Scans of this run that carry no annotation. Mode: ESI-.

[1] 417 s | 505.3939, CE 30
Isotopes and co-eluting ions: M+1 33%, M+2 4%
# mz,I(rel) (%)
96.9604,79
107.0097,16
274.1416,16
307.7820,14
461.0979,100

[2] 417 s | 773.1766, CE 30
# mz,I(rel) (%)
116.9288,6
152.9958,5
171.0078,2
196.8954,4
253.2181,2
267.2335,3
281.2490,100
282.2537,4
283.2650,6
295.2652,2
309.2796,3
509.2884,2
640.9995,4

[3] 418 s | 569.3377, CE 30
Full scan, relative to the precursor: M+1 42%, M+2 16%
# mz,I(rel) (%)
391.2346,100
392.2369,11
505.3218,3
523.3326,5

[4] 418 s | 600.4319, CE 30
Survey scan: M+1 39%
# mz,I(rel) (%)
79.9574,1
80.9652,2
81.8854,1
104.9123,1
116.9288,1
202.9042,1
294.2448,2
348.2237,1
396.1947,1
397.2013,1
511.1684,2
554.5193,1
600.4313,100

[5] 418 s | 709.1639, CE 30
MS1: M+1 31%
# mz,I(rel) (%)
116.9284,35
152.9957,38
241.2158,37
253.2180,39
255.2341,27
277.2166,31
279.2334,90
388.9696,33
403.0791,28
512.1663,25
541.2486,100
583.2964,63
651.3452,51
664.4639,25

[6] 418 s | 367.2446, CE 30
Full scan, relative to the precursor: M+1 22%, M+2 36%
# mz,I(rel) (%)
347.0899,52
349.1720,100

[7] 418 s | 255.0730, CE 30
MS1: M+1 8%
# mz,I(rel) (%)
79.0362,100
187.8440,88

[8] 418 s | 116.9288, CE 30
# mz,I(rel) (%)
99.9260,2
116.9288,100

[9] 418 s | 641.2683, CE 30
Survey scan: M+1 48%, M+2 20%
# mz,I(rel) (%)
96.9606,9
116.9288,100
117.9290,4
391.2300,4
437.1982,5
463.2749,72
464.2779,8
470.2150,7
471.2101,6
505.3219,61
506.3199,7
507.3256,6
508.3251,7
584.3025,4

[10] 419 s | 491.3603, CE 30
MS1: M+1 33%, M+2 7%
# mz,I(rel) (%)
96.9601,22
126.8391,4
273.0802,9
292.1272,4
434.2666,42
435.2636,100
436.2632,11

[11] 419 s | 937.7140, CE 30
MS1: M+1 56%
# mz,I(rel) (%)
116.9288,100
279.2347,55
280.2375,22
281.2488,13
513.9005,11
526.1854,56
527.1871,17
540.2032,24
541.2111,78
612.2214,14
613.2256,16
627.2639,11
736.0289,14
746.7865,11

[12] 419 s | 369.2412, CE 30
# mz,I(rel) (%)
55.9059,23
118.9391,26
168.9909,52
218.9878,21
323.1553,48
323.3336,100

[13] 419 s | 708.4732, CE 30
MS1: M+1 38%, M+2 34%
# mz,I(rel) (%)
96.9603,1
152.9961,1
241.2178,2
255.2336,2
279.2338,1
388.9687,1
389.9688,1
512.1677,1
541.2507,1
583.2998,1
651.3367,1
708.4741,100

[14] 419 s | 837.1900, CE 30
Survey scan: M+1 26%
# mz,I(rel) (%)
116.9287,100
152.9960,26
241.0128,30
255.2346,22
269.2491,49
283.2643,45
531.1038,18
551.1121,19
704.2322,22
722.2479,27
723.2540,23
786.6609,27
818.3217,43
819.3208,40

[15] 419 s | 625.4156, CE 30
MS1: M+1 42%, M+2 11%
# mz,I(rel) (%)
567.2488,3
568.2487,1
625.4156,100

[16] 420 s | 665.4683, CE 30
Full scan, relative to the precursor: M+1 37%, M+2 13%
# mz,I(rel) (%)
73.9425,4
74.0537,1
96.9603,1
391.2379,1
409.2467,1
533.3533,1
665.4681,100

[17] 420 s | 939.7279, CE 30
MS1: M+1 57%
# mz,I(rel) (%)
116.9289,100
177.0274,10
189.1877,12
255.2345,14
279.2346,15
324.9839,10
528.1862,16
543.2115,24
682.6245,12

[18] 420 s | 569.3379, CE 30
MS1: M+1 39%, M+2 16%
# mz,I(rel) (%)
80.9655,2
391.2349,62
392.2370,100
393.2350,77
394.2371,6
506.3202,4
507.3232,3
524.3365,4
525.3339,7

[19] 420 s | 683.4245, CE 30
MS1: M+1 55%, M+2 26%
# mz,I(rel) (%)
255.2334,4
267.2336,4
284.2603,2
337.3489,6
382.3690,4
383.3531,14
384.3567,3
426.3951,9
427.3994,2
438.3959,6
439.4006,2
505.3213,100
506.3228,14

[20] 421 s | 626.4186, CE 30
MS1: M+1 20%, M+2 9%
# mz,I(rel) (%)
96.9602,1
568.2502,2
569.2474,1
580.5319,1
626.4186,100

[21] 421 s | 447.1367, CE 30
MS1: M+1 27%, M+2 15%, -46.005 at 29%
# mz,I(rel) (%)
95.1194,4
117.9312,4
223.0295,5
225.0081,82
269.0343,100
361.8310,4

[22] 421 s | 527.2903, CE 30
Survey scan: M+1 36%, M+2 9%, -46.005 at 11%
# mz,I(rel) (%)
116.9290,14
391.1688,3
391.2352,100
392.2362,14
393.2375,5
394.2377,9
395.2392,3
407.3590,2
463.2685,3
465.2557,4
481.2893,6

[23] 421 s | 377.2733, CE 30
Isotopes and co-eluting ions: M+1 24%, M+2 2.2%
# mz,I(rel) (%)
52.9124,100
59.7077,79
73.9753,88
80.0386,85
119.5701,78
197.3044,79

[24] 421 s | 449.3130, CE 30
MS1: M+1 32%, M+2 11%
# mz,I(rel) (%)
225.0084,100
227.0056,77
269.0353,39
270.0353,33
271.0357,76
389.3070,31
391.2199,46

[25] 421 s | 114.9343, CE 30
# mz,I(rel) (%)
71.0141,1
97.9314,2
114.9344,100

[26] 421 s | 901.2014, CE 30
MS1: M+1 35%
# mz,I(rel) (%)
96.9603,21
100.0841,28
114.9346,40
116.9288,100
255.2331,14
529.3915,25
595.1166,12
645.5264,12
675.1296,11
749.4550,20
750.4565,41
765.4639,13
768.4730,15
842.5383,20

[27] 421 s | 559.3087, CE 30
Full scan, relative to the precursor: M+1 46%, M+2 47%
# mz,I(rel) (%)
90.0457,24
227.2032,44
229.2090,21
391.2358,100
392.2434,23
559.3087,29

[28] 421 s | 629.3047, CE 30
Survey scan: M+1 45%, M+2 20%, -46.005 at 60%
# mz,I(rel) (%)
297.2437,6
461.0988,44
462.0990,9
575.1888,3
583.2992,100
583.4208,2
584.3016,20

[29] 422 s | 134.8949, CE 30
# mz,I(rel) (%)
134.0478,1
134.8662,5
134.8950,100
134.9161,1
134.9218,1
134.9396,1

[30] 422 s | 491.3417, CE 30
# mz,I(rel) (%)
331.2652,2
433.2640,100
434.2666,11
445.3536,2

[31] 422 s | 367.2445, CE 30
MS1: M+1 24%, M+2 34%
# mz,I(rel) (%)
84.2763,100
89.3312,89
96.5379,81
102.5272,93
208.9045,95
252.0877,98

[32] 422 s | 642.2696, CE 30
# mz,I(rel) (%)
96.9603,64
116.9288,100
117.9289,15
437.2018,6
463.2747,57
464.2758,30
465.2782,5
505.3210,47
506.3228,29
511.1685,52
579.3482,4

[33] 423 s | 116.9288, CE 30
# mz,I(rel) (%)
99.9260,2
116.9288,100

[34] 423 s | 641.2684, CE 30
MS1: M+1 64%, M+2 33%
# mz,I(rel) (%)
79.9464,2
96.9601,5
99.9260,2
116.9288,100
437.1966,4
463.0967,3
463.2737,56
464.2776,5
470.2182,6
471.2077,5
505.3226,39
506.3239,6
507.3251,3
508.3237,6

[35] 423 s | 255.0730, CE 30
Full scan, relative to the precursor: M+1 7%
# mz,I(rel) (%)
51.1895,89
77.9482,88
90.4895,77
98.8911,100
108.6424,99
124.3666,81
178.4952,81

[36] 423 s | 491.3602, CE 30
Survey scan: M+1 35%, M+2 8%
# mz,I(rel) (%)
433.2638,100
434.2671,12

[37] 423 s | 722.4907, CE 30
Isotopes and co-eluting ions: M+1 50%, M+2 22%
# mz,I(rel) (%)
96.9604,1
116.9288,1
152.9960,1
241.2178,1
255.2337,2
256.2367,1
277.2168,2
279.2332,7
280.2372,1
677.4688,1
722.4891,100

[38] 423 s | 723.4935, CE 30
# mz,I(rel) (%)
96.9606,2
116.9292,2
152.9962,3
253.2185,1
255.2333,1
256.2357,1
277.2173,3
278.2205,1
279.2334,23
280.2371,4
281.2481,1
283.2654,1
303.2332,1
723.4933,100

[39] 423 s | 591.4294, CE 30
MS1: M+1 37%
# mz,I(rel) (%)
80.9654,8
96.9603,5
257.2126,100
258.2164,6
333.2111,32
334.2143,3
337.1677,3

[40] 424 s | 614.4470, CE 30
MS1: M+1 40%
# mz,I(rel) (%)
79.9577,1
80.9654,2
281.2483,1
283.2649,4
294.2443,2
348.2213,1
409.2036,1
410.2041,1
532.4732,1
568.5314,1
614.4471,100

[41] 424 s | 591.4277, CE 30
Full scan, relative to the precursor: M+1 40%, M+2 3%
# mz,I(rel) (%)
80.9653,7
96.9604,5
257.2126,100
258.2161,7
333.2112,33
334.2143,2
337.1698,3

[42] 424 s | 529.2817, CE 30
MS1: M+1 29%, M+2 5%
# mz,I(rel) (%)
116.9292,9
154.1317,7
227.8254,7
251.9511,7
391.2357,25
392.2373,70
393.2341,52
511.1668,100
512.1659,19

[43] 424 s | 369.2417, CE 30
# mz,I(rel) (%)
129.9812,2
163.1134,27
167.0287,2
168.9898,5
193.1234,23
249.9584,2
323.1557,5
323.3338,5
337.2183,11
369.2448,100

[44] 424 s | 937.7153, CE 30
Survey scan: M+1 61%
# mz,I(rel) (%)
100.9338,16
116.9288,100
279.2329,33
281.2495,12
526.1866,35
527.1882,10
540.2060,21
541.2088,48
542.2142,15
612.2266,12
613.2358,11
627.2550,10
749.4523,13
825.2342,8

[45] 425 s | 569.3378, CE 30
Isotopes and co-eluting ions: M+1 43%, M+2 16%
# mz,I(rel) (%)
391.2347,100
392.2370,11
505.3221,3
523.3329,5

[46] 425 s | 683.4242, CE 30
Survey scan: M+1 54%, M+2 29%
# mz,I(rel) (%)
255.2333,3
267.2323,4
337.3484,5
382.3696,3
383.3538,12
384.3579,3
426.3954,9
427.3974,3
438.3970,5
505.3216,100
506.3236,15

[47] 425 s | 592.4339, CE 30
# mz,I(rel) (%)
80.9653,8
96.9603,7
211.2072,2
257.2126,100
258.2160,46
333.2111,26
334.2145,17
335.2115,2
337.1707,3

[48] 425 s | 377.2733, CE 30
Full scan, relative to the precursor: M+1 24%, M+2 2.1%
# mz,I(rel) (%)
62.5680,88
63.5745,94
67.9903,85
69.8203,100
74.1408,93
117.1942,98

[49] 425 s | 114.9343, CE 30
# mz,I(rel) (%)
97.9315,3
114.9344,100

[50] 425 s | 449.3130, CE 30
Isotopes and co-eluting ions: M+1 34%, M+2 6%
# mz,I(rel) (%)
54.0012,11
59.9492,12
75.0238,11
129.0505,11
153.8204,12
162.9516,12
181.2150,15
225.0070,92
226.0090,38
227.0054,100
269.0331,18
271.0319,33
391.2179,44

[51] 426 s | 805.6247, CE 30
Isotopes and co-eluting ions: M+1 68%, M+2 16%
# mz,I(rel) (%)
255.2335,10
256.2379,3
281.2491,16
282.2523,8
283.2643,3
627.5224,100
628.5248,19
759.6226,4

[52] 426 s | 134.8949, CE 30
# mz,I(rel) (%)
134.8678,4
134.8950,100
134.9394,1

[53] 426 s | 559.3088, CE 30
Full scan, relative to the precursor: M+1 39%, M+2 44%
# mz,I(rel) (%)
162.8407,22
227.2024,54
391.2348,100
559.3161,27

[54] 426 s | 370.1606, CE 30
# mz,I(rel) (%)
149.0098,4
163.1131,100
164.1168,12
179.1077,4
193.1235,73
194.1273,15
196.9164,4
223.0276,4
323.3335,14
337.2173,27
338.2221,10

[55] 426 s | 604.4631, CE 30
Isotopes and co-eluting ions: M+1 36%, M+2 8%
# mz,I(rel) (%)
350.2393,1
604.4618,100

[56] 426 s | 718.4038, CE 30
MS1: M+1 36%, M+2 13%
# mz,I(rel) (%)
80.9654,15
116.9287,100
253.2178,40
255.2335,23
281.2484,10
308.2597,16
350.2365,20
392.1902,24
600.4166,21
616.4619,21
618.4205,34
627.5223,10
682.6354,10
718.4072,13

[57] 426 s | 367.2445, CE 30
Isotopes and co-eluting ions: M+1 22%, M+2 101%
# mz,I(rel) (%)
154.9969,86
190.0397,71
323.2973,100

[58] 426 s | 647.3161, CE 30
# mz,I(rel) (%)
78.9594,13
152.9963,32
241.2179,7
255.2334,100
346.9217,10
388.9686,23
391.2275,8
409.2375,6
461.0084,6
469.2130,31
470.2141,7
583.2996,18
628.5262,42
629.5250,16

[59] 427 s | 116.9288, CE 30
# mz,I(rel) (%)
99.9260,2
116.9289,100

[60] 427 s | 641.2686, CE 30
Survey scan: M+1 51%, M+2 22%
# mz,I(rel) (%)
116.9288,100
117.9290,6
255.2367,3
374.2328,4
437.2036,2
463.0991,2
463.2738,48
464.2789,4
470.2146,5
471.2161,5
505.3209,38
506.3240,6
507.3234,4
508.3228,6

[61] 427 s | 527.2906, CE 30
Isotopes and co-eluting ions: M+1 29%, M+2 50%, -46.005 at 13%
# mz,I(rel) (%)
116.9287,15
391.1689,3
391.2350,100
392.2360,13
393.2338,5
394.2351,8
463.2742,5
465.2561,3
481.2877,7

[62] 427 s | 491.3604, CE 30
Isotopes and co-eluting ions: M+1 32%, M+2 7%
# mz,I(rel) (%)
433.2641,100
434.2662,15
445.3528,2
491.3613,3

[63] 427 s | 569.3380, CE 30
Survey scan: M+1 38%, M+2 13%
# mz,I(rel) (%)
239.2025,4
391.1688,3
391.2348,62
392.2370,100
393.2348,83
394.2361,5
506.3257,3
507.3222,5
524.3308,3
525.3342,6

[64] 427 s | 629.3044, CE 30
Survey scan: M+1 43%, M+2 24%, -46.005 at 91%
# mz,I(rel) (%)
70.0546,6
96.9603,5
295.2640,3
296.2682,3
461.0986,50
462.0999,8
575.1881,5
583.2990,100
583.4217,2
584.2996,22

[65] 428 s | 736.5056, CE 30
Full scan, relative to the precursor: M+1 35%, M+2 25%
# mz,I(rel) (%)
116.9290,2
152.9962,3
171.0058,1
241.2177,3
242.2216,1
255.2334,7
256.2380,1
269.2159,1
269.2489,9
270.2527,3
279.2333,7
283.2644,1
374.2935,1
736.5060,100

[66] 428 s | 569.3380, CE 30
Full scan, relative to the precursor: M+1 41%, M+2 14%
# mz,I(rel) (%)
239.2027,4
391.1691,3
391.2349,70
392.2372,100
393.2348,87
394.2370,6
506.3244,4
507.3214,4
524.3331,3
525.3348,6

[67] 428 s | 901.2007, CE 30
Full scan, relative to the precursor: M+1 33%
# mz,I(rel) (%)
96.9602,18
100.0843,14
114.9346,34
116.9289,100
255.2328,11
529.3922,25
575.1077,10
595.1161,11
749.4537,13
750.4570,33
751.4581,10
768.4644,10
840.7100,13
842.5321,13

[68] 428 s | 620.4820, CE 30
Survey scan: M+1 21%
# mz,I(rel) (%)
68.9439,4
96.9599,1
350.2378,5
351.2403,7
352.2348,3
392.2491,2
393.2529,1
394.2464,1
478.9355,1
512.1710,1
575.1868,7
620.4804,100

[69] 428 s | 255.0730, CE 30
# mz,I(rel) (%)
56.9573,93
60.9845,100
246.2981,96

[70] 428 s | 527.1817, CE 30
# mz,I(rel) (%)
61.9888,2
116.9286,16
391.1694,4
391.2353,100
392.2364,13
393.2341,6
394.2376,8
463.2780,3
465.2546,4
481.2863,8

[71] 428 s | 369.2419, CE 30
# mz,I(rel) (%)
163.1136,24
168.9895,15
183.9620,7
193.1245,17
201.1540,7
323.1562,19
323.3335,32
369.2468,100

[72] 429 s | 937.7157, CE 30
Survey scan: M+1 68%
# mz,I(rel) (%)
100.9340,12
116.9289,100
241.2180,16
255.2343,9
269.2494,11
279.2335,28
281.2498,8
526.1871,35
540.2025,18
541.2104,52
542.2139,11
612.2220,13
613.2305,11
627.2552,10

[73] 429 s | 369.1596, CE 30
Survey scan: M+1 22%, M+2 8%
# mz,I(rel) (%)
163.1131,94
193.1234,82
323.3328,100
324.3364,47
337.2209,40

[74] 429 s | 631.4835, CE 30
# mz,I(rel) (%)
70.0544,3
96.9603,11
253.2177,8
293.2484,3
299.2601,3
317.2158,3
461.0991,24
462.0994,8
463.0984,15
464.0990,3
584.2991,3
585.3002,38
586.2982,7
631.4821,100

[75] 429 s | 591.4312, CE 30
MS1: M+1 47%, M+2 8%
# mz,I(rel) (%)
211.2073,2
257.2126,100
258.2160,6
333.2112,14

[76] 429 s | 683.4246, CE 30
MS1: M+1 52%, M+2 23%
# mz,I(rel) (%)
255.2331,3
267.2345,4
337.3483,5
382.3694,3
383.3536,12
384.3585,3
426.3959,9
427.3991,3
438.3969,7
505.3214,100
506.3232,15

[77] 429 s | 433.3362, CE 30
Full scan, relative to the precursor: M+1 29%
# mz,I(rel) (%)
96.9605,3
433.3363,100

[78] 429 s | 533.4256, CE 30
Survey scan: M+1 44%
# mz,I(rel) (%)
96.9603,6
96.9675,1
100.9340,1
180.8901,1
201.0410,1
245.8303,1
246.8298,1
261.8223,1
401.0435,1
533.4256,100

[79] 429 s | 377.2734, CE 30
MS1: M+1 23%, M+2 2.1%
# mz,I(rel) (%)
53.2534,93
82.2596,100
148.6392,87
168.8997,96
172.0096,84
202.1640,87

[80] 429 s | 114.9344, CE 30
# mz,I(rel) (%)
97.9315,2
114.9344,100

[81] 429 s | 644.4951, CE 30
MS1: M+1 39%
# mz,I(rel) (%)
96.9603,6
116.9290,1
255.2350,1
311.2963,1
376.2519,2
377.2554,2
378.2535,1
511.1682,2
512.1688,7
513.1649,2
627.5236,6
644.4935,100

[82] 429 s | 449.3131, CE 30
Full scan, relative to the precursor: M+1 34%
# mz,I(rel) (%)
84.0460,5
225.0089,9
226.0075,6
227.0062,13
269.0350,8
270.0354,4
271.0323,29
331.2724,4
353.3461,7
370.3369,6
391.2172,100
392.2206,9
405.2329,8
433.2704,4

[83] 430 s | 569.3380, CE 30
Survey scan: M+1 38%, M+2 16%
# mz,I(rel) (%)
239.2029,6
391.2349,65
392.2369,100
393.2346,90
394.2384,5
506.3253,2
507.3220,3
524.3379,3
525.3347,8

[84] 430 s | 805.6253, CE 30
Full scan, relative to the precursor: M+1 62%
# mz,I(rel) (%)
255.2333,8
256.2367,2
281.2490,13
282.2524,6
283.2642,2
627.5219,100
628.5246,18
741.6083,2
759.6194,5

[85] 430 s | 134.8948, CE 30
# mz,I(rel) (%)
134.8663,4
134.8950,100
134.9162,1
134.9217,1
134.9396,1

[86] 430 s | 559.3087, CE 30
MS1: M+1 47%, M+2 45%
# mz,I(rel) (%)
72.0728,11
167.0086,9
225.1865,100
227.2028,26
239.2037,11
333.2128,24
391.2347,57
504.9840,11

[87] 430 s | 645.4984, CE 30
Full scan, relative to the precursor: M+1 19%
# mz,I(rel) (%)
96.9602,11
116.9286,1
255.2355,1
311.2973,1
378.2535,1
391.2338,1
511.1686,2
512.1724,1
513.1664,6
514.1700,1
627.5226,28
627.6541,1
628.5233,5
645.5001,100

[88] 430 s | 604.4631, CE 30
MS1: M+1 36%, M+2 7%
# mz,I(rel) (%)
269.2116,1
604.4623,100

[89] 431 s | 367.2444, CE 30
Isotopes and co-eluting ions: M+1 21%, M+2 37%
# mz,I(rel) (%)
69.9737,83
138.9448,100
202.8279,85
353.8901,100

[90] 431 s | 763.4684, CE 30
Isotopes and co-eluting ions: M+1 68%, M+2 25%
# mz,I(rel) (%)
96.9697,12
99.9263,3
116.9288,100
255.2331,9
269.2494,11
270.2533,7
281.2492,8
282.2534,5
584.3055,5
585.3012,9
627.5231,41
628.5203,7
629.5236,3
630.5267,5

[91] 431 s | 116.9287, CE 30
# mz,I(rel) (%)
99.9260,2
116.9289,100

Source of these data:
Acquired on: Thermo Orbitrap Exploris 120
Run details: treatment: psychrophilic isolate inoculated, 6.5 C for 10 days; strain: isolate B61; group: psychrophile; material: sterilized milk culture; method: negative ion mode; chromatography: Reversed phase; ACQUITY UPLC HSS T3 (150 x 2.1mm,1.8um)
Dataset: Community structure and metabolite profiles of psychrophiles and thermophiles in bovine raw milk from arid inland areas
